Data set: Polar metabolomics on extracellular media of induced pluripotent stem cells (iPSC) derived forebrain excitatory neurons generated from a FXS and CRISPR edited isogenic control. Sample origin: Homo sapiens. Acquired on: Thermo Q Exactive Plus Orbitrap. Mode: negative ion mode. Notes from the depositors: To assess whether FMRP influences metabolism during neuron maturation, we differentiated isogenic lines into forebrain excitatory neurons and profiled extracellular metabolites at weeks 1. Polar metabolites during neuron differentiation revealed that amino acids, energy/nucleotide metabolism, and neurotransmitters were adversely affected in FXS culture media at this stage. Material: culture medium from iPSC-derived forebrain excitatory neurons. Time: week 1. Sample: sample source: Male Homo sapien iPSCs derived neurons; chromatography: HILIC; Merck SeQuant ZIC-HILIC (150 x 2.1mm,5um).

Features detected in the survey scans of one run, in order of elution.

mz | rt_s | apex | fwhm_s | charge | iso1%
159.092 | 355 | 9.1e4 | 14 | - | -
115.050 | 355 | 8.1e4 | 29 | - | -
100.984 | 355 | 5.3e4 | 7 | - | -
255.240 | 355 | 5.0e4 | 3 | - | -
268.095 | 356 | 3.4e4 | 3 | - | -
100.039 | 357 | 2.0e5 | 30 | - | -
142.065 | 357 | 1.2e5 | 16 | - | -
310.097 | 357 | 6.5e4 | 9 | - | -
130.050 | 357 | 5.6e4 | 7 | - | -
281.116 | 357 | 4.8e4 | 3 | - | -
184.097 | 357 | 4.6e4 | 6 | - | -
271.095 | 357 | 4.5e4 | 4 | - | -
150.038 | 358 | 1.5e5 | 13 | - | -
548.196 | 358 | 1.4e5 | 11 | - | -
757.254 | 358 | 8.3e4 | 9 | - | -
735.266 | 358 | 7.9e4 | 6 | - | -
162.055 | 358 | 5.8e4 | 7 | - | -
423.156 | 358 | 3.5e4 | 7 | - | -
204.079 | 360 | 9.3e4 | 14 | - | -
220.084 | 360 | 6.8e4 | 17 | - | -
236.977 | 360 | 6.1e4 | 3 | - | -
264.100 | 360 | 5.6e4 | 23 | - | -
187.098 | 360 | 5.4e4 | 9 | - | -
263.105 | 360 | 3.9e4 | 11 | - | -
285.111 | 360 | 3.7e4 | 13 | - | -
603.235 | 360 | 2.0e5 | 9 | 1 | 33
437.171 | 360 | 3.9e4 | 9 | - | -
530.291 | 360 | 3.5e4 | 9 | - | -
214.073 | 361 | 2.7e5 | 66 | - | -
146.035 | 361 | 2.7e5 | 66 | - | -
116.024 | 361 | 2.7e5 | 26 | - | -
117.020 | 361 | 2.6e5 | 11 | - | -
158.046 | 361 | 2.4e5 | 27 | - | -
94.003 | 361 | 2.1e5 | 16 | - | -
134.071 | 361 | 2.1e5 | 26 | - | -
108.055 | 361 | 2.0e5 | 69 | - | -
160.062 | 361 | 2.0e5 | 20 | - | -
135.030 | 361 | 1.9e5 | 30 | - | -
161.082 | 361 | 1.9e5 | 29 | - | -
164.046 | 361 | 1.9e5 | 59 | - | -
155.035 | 361 | 1.7e5 | 17 | - | -
96.055 | 361 | 1.7e5 | 27 | - | -
188.057 | 361 | 1.7e5 | 59 | - | -
119.060 | 361 | 1.6e5 | 66 | - | -
135.055 | 361 | 1.6e5 | 31 | - | -
104.024 | 361 | 1.6e5 | 6 | - | -
200.057 | 361 | 1.6e5 | 57 | - | -
165.077 | 361 | 1.5e5 | 69 | - | -
159.030 | 361 | 1.5e5 | 20 | - | -
158.071 | 361 | 1.5e5 | 31 | - | -
135.066 | 361 | 1.5e5 | 27 | - | -
162.078 | 361 | 1.5e5 | 23 | - | -
113.034 | 361 | 1.5e5 | 63 | - | -
120.019 | 361 | 1.5e5 | 20 | - | -
89.013 | 361 | 1.4e5 | 53 | - | -
164.082 | 361 | 1.4e5 | 66 | - | -
182.046 | 361 | 1.2e5 | 64 | - | -
170.046 | 361 | 1.2e5 | 19 | - | -
143.035 | 361 | 1.2e5 | 21 | - | -
151.050 | 361 | 1.1e5 | 66 | - | -
117.045 | 361 | 1.1e5 | 4 | - | -
135.019 | 361 | 1.1e5 | 22 | - | -
176.082 | 361 | 1.0e5 | 27 | - | -
176.057 | 361 | 1.0e5 | 57 | - | -
115.014 | 361 | 9.9e4 | 11 | - | -
122.071 | 361 | 9.6e4 | 20 | - | -
172.070 | 361 | 9.4e4 | 19 | - | -
94.040 | 361 | 9.2e4 | 13 | - | -
79.029 | 361 | 8.6e4 | 23 | - | -
149.035 | 361 | 8.3e4 | 14 | - | -
119.035 | 361 | 8.0e4 | 13 | - | -
137.046 | 361 | 7.9e4 | 13 | - | -
98.035 | 361 | 7.8e4 | 42 | - | -
197.083 | 361 | 7.7e4 | 56 | - | -
158.054 | 361 | 7.4e4 | 7 | - | -
201.089 | 361 | 7.0e4 | 23 | - | -
165.041 | 361 | 6.8e4 | 20 | - | -
144.019 | 361 | 6.8e4 | 7 | - | -
207.088 | 361 | 6.7e4 | 6 | - | -
174.041 | 361 | 6.6e4 | 6 | - | -
187.081 | 361 | 5.6e4 | 10 | - | -
195.067 | 361 | 5.6e4 | 6 | - | -
214.109 | 361 | 5.4e4 | 16 | - | -
123.030 | 361 | 5.3e4 | 16 | - | -
100.003 | 361 | 5.1e4 | 13 | - | -
107.060 | 361 | 4.8e4 | 10 | - | -
723.245 | 361 | 4.6e4 | 7 | - | -
233.104 | 361 | 4.5e4 | 6 | - | -
239.068 | 361 | 4.4e4 | 10 | - | -
231.100 | 361 | 4.4e4 | 13 | - | -
135.038 | 361 | 4.3e4 | 7 | - | -
367.061 | 361 | 4.2e4 | 14 | - | -
258.100 | 361 | 4.0e4 | 17 | - | -
179.093 | 361 | 3.9e4 | 7 | - | -
279.112 | 361 | 3.2e4 | 4 | - | -
513.146 | 361 | 6.3e4 | 13 | 1 | 20
419.043 | 361 | 5.8e4 | 9 | - | -
246.100 | 361 | 5.0e4 | 11 | - | -
449.183 | 361 | 4.5e4 | 16 | - | -
276.100 | 361 | 3.8e4 | 6 | - | -
248.079 | 361 | 3.8e4 | 14 | - | -
257.079 | 361 | 3.7e4 | 6 | - | -
216.089 | 362 | 2.8e5 | 70 | - | -
108.038 | 362 | 2.2e5 | 67 | - | -
156.056 | 362 | 1.9e5 | 67 | - | -
174.066 | 362 | 1.9e5 | 60 | - | -
147.030 | 362 | 1.7e5 | 20 | - | -
211.073 | 362 | 1.6e5 | 60 | - | -
169.051 | 362 | 1.5e5 | 60 | - | -
199.073 | 362 | 1.5e5 | 20 | - | -
158.035 | 362 | 1.5e5 | 20 | - | -
241.084 | 362 | 1.4e5 | 5 | - | -
142.040 | 362 | 1.3e5 | 57 | - | -
239.105 | 362 | 1.3e5 | 19 | - | -
243.100 | 362 | 1.3e5 | 5 | - | -
79.955 | 362 | 1.2e5 | 10 | - | -
215.093 | 362 | 1.1e5 | 23 | - | -
226.073 | 362 | 1.0e5 | 13 | - | -
116.034 | 362 | 9.8e4 | 25 | - | -
251.105 | 362 | 9.5e4 | 23 | - | -
108.032 | 362 | 9.1e4 | 17 | - | -
126.019 | 362 | 9.1e4 | 16 | - | -
187.073 | 362 | 8.4e4 | 17 | - | -
266.116 | 362 | 7.5e4 | 5 | - | -
189.089 | 362 | 7.5e4 | 11 | - | -
181.051 | 362 | 7.4e4 | 10 | - | -
157.076 | 362 | 7.2e4 | 19 | - | -
227.068 | 362 | 7.1e4 | 6 | - | -
197.057 | 362 | 6.2e4 | 16 | - | -
253.121 | 362 | 5.8e4 | 16 | - | -
153.066 | 362 | 5.8e4 | 6 | - | -
149.082 | 362 | 5.7e4 | 10 | - | -
124.039 | 362 | 5.7e4 | 7 | - | -
160.070 | 362 | 5.7e4 | 9 | - | -
217.084 | 362 | 5.6e4 | 9 | - | -
176.002 | 362 | 5.4e4 | 13 | - | -
282.111 | 362 | 5.3e4 | 14 | - | -
193.065 | 362 | 5.0e4 | 6 | - | -
97.003 | 362 | 4.9e4 | 13 | - | -
112.050 | 362 | 4.8e4 | 13 | - | -
226.084 | 362 | 4.5e4 | 13 | - | -
186.055 | 362 | 4.4e4 | 10 | - | -
236.094 | 362 | 4.3e4 | 13 | - | -
271.131 | 362 | 3.9e4 | 5 | - | -
241.120 | 362 | 3.7e4 | 9 | - | -
242.115 | 362 | 3.5e4 | 7 | - | -
242.068 | 362 | 3.5e4 | 13 | - | -
270.100 | 362 | 3.4e4 | 3 | - | -
272.115 | 362 | 3.3e4 | 6 | - | -
489.035 | 363 | 3.6e4 | 13 | 1 | 28
260.078 | 363 | 3.2e4 | 7 | - | -
375.135 | 364 | 7.8e4 | 13 | - | -
407.172 | 364 | 3.6e4 | 10 | - | -
429.155 | 364 | 2.3e5 | 10 | 1 | 25
383.057 | 364 | 4.0e4 | 24 | - | -
579.208 | 364 | 3.2e4 | 13 | - | -
158.060 | 365 | 1.8e5 | 32 | - | -
689.236 | 365 | 7.0e4 | 10 | 1 | 38
414.171 | 366 | 9.6e4 | 13 | - | -
365.136 | 366 | 8.4e4 | 14 | - | -
377.048 | 366 | 4.4e4 | 11 | 1 | 26
655.227 | 366 | 3.8e4 | 9 | 1 | 35
416.098 | 367 | 6.9e4 | 16 | - | -
538.206 | 367 | 6.1e4 | 12 | - | -
234.134 | 368 | 1.2e5 | 12 | - | -
242.104 | 368 | 1.2e5 | 19 | - | -
130.093 | 368 | 1.1e5 | 10 | - | -
192.077 | 368 | 6.4e4 | 12 | - | -
164.065 | 368 | 5.9e4 | 10 | - | -
147.044 | 368 | 5.4e4 | 12 | - | -
231.088 | 368 | 5.4e4 | 13 | - | -
129.045 | 368 | 4.7e4 | 6 | - | -
170.072 | 368 | 4.4e4 | 23 | - | -
261.088 | 368 | 4.0e4 | 17 | - | -
233.057 | 368 | 3.8e4 | 17 | - | -
485.146 | 368 | 3.5e4 | 13 | - | -
392.126 | 368 | 3.4e4 | 16 | - | -
295.050 | 368 | 3.4e4 | 10 | - | -
341.120 | 370 | 8.7e4 | 13 | - | -
265.057 | 370 | 8.6e4 | 14 | 1 | 8
151.039 | 370 | 4.8e4 | 22 | - | -
124.990 | 370 | 4.8e4 | 12 | - | -
187.098 | 370 | 4.4e4 | 10 | - | -
184.097 | 370 | 4.1e4 | 27 | - | -
451.137 | 370 | 4.0e4 | 13 | - | -
185.154 | 370 | 3.6e4 | 7 | - | -
220.101 | 370 | 3.3e4 | 10 | - | -
144.045 | 371 | 2.3e5 | 37 | - | -
130.091 | 371 | 1.2e5 | 13 | - | -
107.037 | 371 | 9.9e4 | 9 | - | -
130.082 | 371 | 9.0e4 | 12 | - | -
109.003 | 371 | 6.8e4 | 6 | - | -
189.041 | 371 | 6.2e4 | 23 | - | -
162.055 | 371 | 5.5e4 | 27 | - | -
288.060 | 371 | 5.0e4 | 12 | - | -
137.071 | 371 | 4.4e4 | 12 | - | -
130.929 | 371 | 4.4e4 | 16 | - | -
127.075 | 371 | 4.1e4 | 6 | - | -
190.081 | 371 | 3.9e4 | 9 | - | -
168.077 | 371 | 3.7e4 | 7 | - | -
182.056 | 372 | 6.8e4 | 22 | - | -
143.070 | 372 | 4.7e4 | 14 | - | -
130.134 | 372 | 4.2e4 | 6 | - | -
124.039 | 372 | 4.1e4 | 30 | - | -
99.008 | 372 | 4.0e4 | 14 | - | -
167.107 | 372 | 3.8e4 | 22 | - | -
152.082 | 372 | 3.6e4 | 6 | - | -
299.033 | 372 | 3.3e4 | 4 | - | -
174.055 | 374 | 7.3e4 | 30 | - | -
299.066 | 374 | 5.9e4 | 20 | - | -
135.038 | 374 | 4.4e4 | 27 | - | -
187.081 | 374 | 3.9e4 | 6 | - | -
331.029 | 374 | 3.3e4 | 16 | 1 | 13
117.020 | 375 | 1.2e5 | 4 | - | -
123.066 | 375 | 3.9e4 | 10 | - | -
242.078 | 375 | 3.9e4 | 14 | - | -
115.003 | 377 | 5.6e4 | 14 | - | -
136.039 | 377 | 4.4e4 | 20 | - | -
72.992 | 377 | 3.6e4 | 7 | - | -
170.081 | 377 | 3.3e4 | 10 | - | -
252.085 | 377 | 3.3e4 | 13 | - | -
475.191 | 377 | 6.3e4 | 6 | - | -
305.032 | 378 | 1.3e5 | 20 | - | -
156.942 | 378 | 5.2e4 | 17 | - | -
116.927 | 380 | 1.6e5 | 83 | - | -
215.067 | 380 | 1.4e5 | 19 | - | -
263.077 | 380 | 7.6e4 | 16 | - | -
103.998 | 380 | 5.7e4 | 36 | - | -
115.058 | 380 | 3.7e4 | 9 | - | -
220.101 | 380 | 3.3e4 | 14 | - | -
154.946 | 381 | 1.9e5 | 49 | - | -
243.062 | 381 | 8.4e4 | 16 | 1 | 6
135.044 | 381 | 6.8e4 | 36 | - | -
281.108 | 381 | 6.3e4 | 15 | - | -
141.066 | 381 | 6.3e4 | 47 | - | -
143.070 | 381 | 5.0e4 | 19 | - | -
180.957 | 381 | 4.6e4 | 12 | - | -
175.080 | 381 | 4.0e4 | 14 | - | -
181.051 | 381 | 3.9e4 | 10 | - | -
90.932 | 381 | 3.8e4 | 12 | - | -
151.070 | 381 | 3.8e4 | 7 | - | -
274.023 | 381 | 3.7e4 | 25 | - | -
188.046 | 381 | 3.7e4 | 12 | - | -
217.084 | 381 | 3.6e4 | 7 | - | -
208.062 | 381 | 3.2e4 | 9 | - | -
312.012 | 381 | 3.2e4 | 23 | - | -
117.020 | 383 | 1.5e5 | 10 | - | -
122.966 | 383 | 5.0e4 | 16 | - | -
144.066 | 383 | 4.5e4 | 17 | - | -
175.024 | 383 | 3.6e4 | 13 | - | -
174.954 | 383 | 3.4e4 | 12 | - | -
84.044 | 383 | 3.4e4 | 7 | - | -
137.071 | 383 | 3.3e4 | 6 | - | -
228.932 | 384 | 6.8e4 | 17 | - | -
171.040 | 384 | 6.0e4 | 13 | - | -
168.049 | 384 | 5.2e4 | 30 | - | -
150.041 | 384 | 4.7e4 | 19 | - | -
269.148 | 384 | 3.8e4 | 7 | - | -
78.966 | 384 | 3.5e4 | 12 | - | -
162.959 | 386 | 1.2e5 | 22 | - | -
94.037 | 386 | 4.1e4 | 25 | - | -
194.905 | 387 | 7.3e4 | 33 | - | -
217.072 | 388 | 1.6e5 | 20 | - | -
79.956 | 388 | 7.0e4 | 19 | - | -
124.970 | 388 | 5.4e4 | 19 | - | -
119.975 | 388 | 3.8e4 | 16 | - | -
103.039 | 388 | 3.3e4 | 9 | - | -
254.047 | 388 | 3.3e4 | 11 | - | -
116.066 | 390 | 1.9e5 | 6 | - | -
215.056 | 390 | 7.2e4 | 37 | - | -
201.049 | 390 | 5.8e4 | 14 | - | -
155.045 | 390 | 5.4e4 | 26 | - | -
238.870 | 390 | 4.8e4 | 17 | - | -
129.018 | 390 | 4.5e4 | 23 | - | -
123.901 | 390 | 4.5e4 | 16 | - | -
237.871 | 390 | 3.7e4 | 30 | - | -
116.065 | 391 | 2.5e5 | 13 | - | -
167.057 | 391 | 8.9e4 | 73 | - | -
116.064 | 391 | 7.9e4 | 13 | - | -
144.019 | 391 | 7.4e4 | 36 | - | -
174.030 | 391 | 5.5e4 | 10 | - | -
122.054 | 391 | 5.5e4 | 14 | - | -
229.072 | 391 | 5.4e4 | 45 | - | -
231.107 | 391 | 5.3e4 | 19 | - | -
97.003 | 391 | 5.2e4 | 7 | - | -
178.073 | 391 | 4.9e4 | 11 | - | -
192.077 | 391 | 4.8e4 | 7 | - | -
241.121 | 391 | 4.7e4 | 4 | - | -
181.051 | 391 | 3.6e4 | 10 | - | -
139.014 | 391 | 3.2e4 | 10 | - | -
255.133 | 393 | 2.3e5 | 13 | 1 | 12
117.020 | 393 | 1.7e5 | 16 | - | -
178.061 | 393 | 1.4e5 | 64 | - | -
201.089 | 393 | 8.7e4 | 27 | - | -
115.014 | 393 | 8.0e4 | 26 | - | -
119.035 | 393 | 7.8e4 | 26 | - | -
187.097 | 393 | 7.2e4 | 32 | - | -
122.024 | 393 | 7.1e4 | 45 | - | -
116.055 | 393 | 6.9e4 | 14 | - | -
112.050 | 393 | 6.8e4 | 7 | - | -
127.014 | 393 | 5.5e4 | 7 | - | -
136.014 | 393 | 5.3e4 | 6 | - | -
195.067 | 393 | 5.2e4 | 7 | - | -
403.102 | 393 | 5.1e4 | 17 | - | -
84.019 | 393 | 4.9e4 | 19 | - | -
96.044 | 393 | 4.8e4 | 37 | - | -
240.871 | 393 | 4.7e4 | 39 | - | -
134.054 | 393 | 4.4e4 | 20 | - | -
189.089 | 393 | 4.1e4 | 23 | - | -
139.061 | 393 | 3.9e4 | 7 | - | -
171.030 | 393 | 3.7e4 | 7 | - | -
216.052 | 393 | 3.6e4 | 14 | - | -
245.079 | 393 | 3.5e4 | 4 | - | -
221.067 | 393 | 3.3e4 | 9 | - | -
116.030 | 394 | 2.1e5 | 7 | - | -
116.077 | 394 | 1.3e5 | 10 | - | -
189.041 | 394 | 5.4e4 | 33 | - | -
84.027 | 394 | 4.0e4 | 19 | - | -
199.081 | 394 | 3.7e4 | 19 | - | -
300.008 | 394 | 3.7e4 | 14 | - | -
235.121 | 394 | 2.1e5 | 78 | - | -
311.169 | 396 | 1.1e5 | 74 | - | -
107.037 | 396 | 9.5e4 | 7 | - | -
174.061 | 396 | 8.7e4 | 16 | - | -
246.990 | 396 | 8.1e4 | 14 | - | -
120.995 | 396 | 7.9e4 | 54 | - | -
346.058 | 396 | 6.1e4 | 10 | - | -
130.929 | 396 | 5.3e4 | 17 | - | -
259.083 | 396 | 3.4e4 | 4 | - | -
279.100 | 396 | 3.3e4 | 4 | - | -
79.956 | 397 | 6.2e4 | 13 | - | -
208.934 | 397 | 5.2e4 | 16 | - | -
234.036 | 397 | 4.9e4 | 14 | - | -
262.029 | 397 | 4.8e4 | 13 | - | -
162.055 | 397 | 4.7e4 | 17 | - | -
190.039 | 397 | 4.2e4 | 7 | - | -
291.066 | 397 | 4.1e4 | 10 | - | -
340.203 | 397 | 3.3e4 | 7 | - | -
121.087 | 398 | 2.2e5 | 17 | - | -
229.084 | 398 | 1.1e5 | 9 | - | -
158.054 | 398 | 9.0e4 | 33 | - | -
289.071 | 398 | 7.9e4 | 11 | - | -
156.065 | 398 | 7.8e4 | 43 | - | -
187.081 | 398 | 6.8e4 | 13 | - | -
130.050 | 398 | 6.2e4 | 40 | - | -
281.151 | 398 | 5.4e4 | 101 | 1 | 10
259.095 | 398 | 5.1e4 | 4 | - | -
245.079 | 398 | 4.2e4 | 4 | - | -
107.060 | 398 | 4.1e4 | 6 | - | -
245.104 | 398 | 4.0e4 | 7 | - | -
123.066 | 398 | 3.9e4 | 16 | - | -
221.067 | 398 | 3.9e4 | 10 | - | -
234.099 | 398 | 3.8e4 | 4 | - | -
345.060 | 398 | 3.5e4 | 13 | - | -
254.116 | 398 | 3.5e4 | 4 | - | -
228.100 | 398 | 3.3e4 | 4 | - | -
194.043 | 400 | 2.2e5 | 17 | - | -
147.055 | 400 | 6.2e4 | 45 | - | -
137.103 | 400 | 5.0e4 | 7 | - | -
97.003 | 400 | 4.8e4 | 10 | - | -
214.109 | 400 | 4.6e4 | 33 | - | -
78.966 | 400 | 3.7e4 | 13 | - | -
253.117 | 400 | 6.1e4 | 7 | - | -
142.086 | 401 | 1.4e5 | 57 | - | -
220.083 | 401 | 1.3e5 | 23 | - | -
116.081 | 401 | 1.3e5 | 16 | - | -
170.046 | 401 | 1.2e5 | 7 | - | -
255.100 | 401 | 1.1e5 | 17 | - | -
185.046 | 401 | 1.1e5 | 52 | - | -
98.035 | 401 | 9.3e4 | 7 | - | -
227.105 | 401 | 9.0e4 | 4 | - | -
172.070 | 401 | 7.8e4 | 7 | - | -
244.084 | 401 | 6.9e4 | 12 | - | -
165.041 | 401 | 6.8e4 | 14 | - | -
94.040 | 401 | 6.5e4 | 35 | - | -
192.077 | 401 | 5.4e4 | 6 | - | -
254.105 | 401 | 5.3e4 | 17 | - | -
276.109 | 401 | 4.9e4 | 15 | - | -
227.068 | 401 | 4.7e4 | 13 | - | -
281.116 | 401 | 4.6e4 | 9 | - | -
94.037 | 401 | 4.3e4 | 9 | - | -
224.057 | 401 | 4.1e4 | 6 | - | -
206.068 | 401 | 4.1e4 | 6 | - | -
153.066 | 401 | 4.0e4 | 6 | - | -
283.132 | 401 | 3.9e4 | 4 | - | -
273.111 | 401 | 3.9e4 | 7 | - | -
235.134 | 401 | 3.7e4 | 16 | - | -
238.085 | 401 | 3.7e4 | 16 | - | -
256.084 | 401 | 3.7e4 | 6 | - | -
296.090 | 401 | 3.2e4 | 4 | - | -
115.014 | 403 | 8.0e4 | 10 | - | -
328.102 | 403 | 7.6e4 | 15 | - | -
116.034 | 403 | 5.2e4 | 7 | - | -
106.048 | 403 | 5.1e4 | 11 | - | -
255.110 | 403 | 4.3e4 | 17 | - | -
236.125 | 403 | 4.0e4 | 7 | - | -
129.074 | 404 | 7.0e4 | 19 | - | -
362.086 | 404 | 6.6e4 | 16 | - | -
170.118 | 404 | 6.3e4 | 13 | - | -
232.924 | 404 | 6.2e4 | 11 | - | -
